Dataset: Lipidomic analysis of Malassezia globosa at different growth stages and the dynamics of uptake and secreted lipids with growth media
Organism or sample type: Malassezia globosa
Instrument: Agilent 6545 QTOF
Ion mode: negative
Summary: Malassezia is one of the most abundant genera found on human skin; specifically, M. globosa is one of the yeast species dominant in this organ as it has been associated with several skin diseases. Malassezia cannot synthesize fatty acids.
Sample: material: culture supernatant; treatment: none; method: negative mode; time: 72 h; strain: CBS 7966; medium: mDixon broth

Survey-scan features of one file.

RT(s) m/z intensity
136 125.900 3.1e3
149 1033.988 8.6e4
149 136.862 5.4e3
152 310.240 4.7e3
154 591.356 1.8e4
156 982.990 3.0e3
162 854.580 3.1e3
168 465.288 4.1e3
170 967.003 1.9e4
172 421.288 2.9e3
172 298.240 3.1e3
173 419.282 6.0e4
174 123.902 3.5e3
182 336.256 2.1e4
182 360.256 3.7e3
215 435.312 3.1e3
218 172.831 3.4e3
225 312.256 8.8e4
225 968.006 4.0e3
226 966.001 1.1e5
226 1033.988 8.3e4
227 451.308 2.6e3
240 170.833 3.8e3
246 271.229 1.9e4
255 338.271 6.6e4
267 326.271 3.4e3
268 338.271 4.0e3
269 271.229 4.1e3
275 838.586 3.9e3
280 297.245 5.8e3
286 838.585 3.5e3
287 326.271 3.0e3
298 352.288 2.5e3
305 297.245 3.1e3
311 285.245 4.2e3
316 797.559 3.9e3
318 301.218 2.7e3
333 1033.988 9.7e4
355 340.287 3.9e4
368 340.238 2.7e3
369 339.234 8.1e3
371 327.234 3.0e3
375 413.272 3.3e3
376 412.275 2.5e3
376 299.260 2.4e4
383 203.016 4.3e3
386 1034.990 1.8e4
386 311.170 3.5e3
387 325.186 5.3e3
387 339.201 3.7e3
389 303.234 1.1e4
394 299.260 4.5e3
395 822.590 6.7e3
400 279.234 1.0e4
403 329.250 3.3e3
405 202.019 4.1e3
409 1033.988 8.0e4
412 130.017 5.0e3
415 205.014 4.9e3
416 175.003 2.9e3
417 130.000 2.7e3
417 204.018 3.8e3
418 130.996 5.1e3
419 203.016 4.3e3
420 781.564 4.5e3
420 158.012 8.3e3
422 159.009 1.2e4
432 174.007 2.9e3
433 982.990 2.6e3
435 131.014 6.8e3
435 157.015 3.0e3
436 487.310 4.5e3
439 119.036 4.0e3
439 305.250 4.4e3
440 255.234 1.8e5
440 325.186 1.4e4
440 339.201 1.1e4
440 414.254 4.7e3
440 511.476 3.4e3
440 409.280 3.3e3
440 265.148 2.6e3
440 597.475 2.5e3
440 311.170 1.2e4
440 415.251 5.8e3
440 293.179 5.4e3
440 437.311 4.4e3
440 423.295 4.0e3
440 387.239 3.0e3
440 451.327 2.5e3
440 745.612 2.9e3
441 417.323 2.7e3
443 158.012 8.9e3
444 159.009 1.2e4
444 202.019 3.6e3
444 131.014 6.0e3
445 204.018 5.0e3
445 203.016 4.2e3
446 130.000 2.5e3
447 486.313 2.7e3
447 487.310 4.3e3
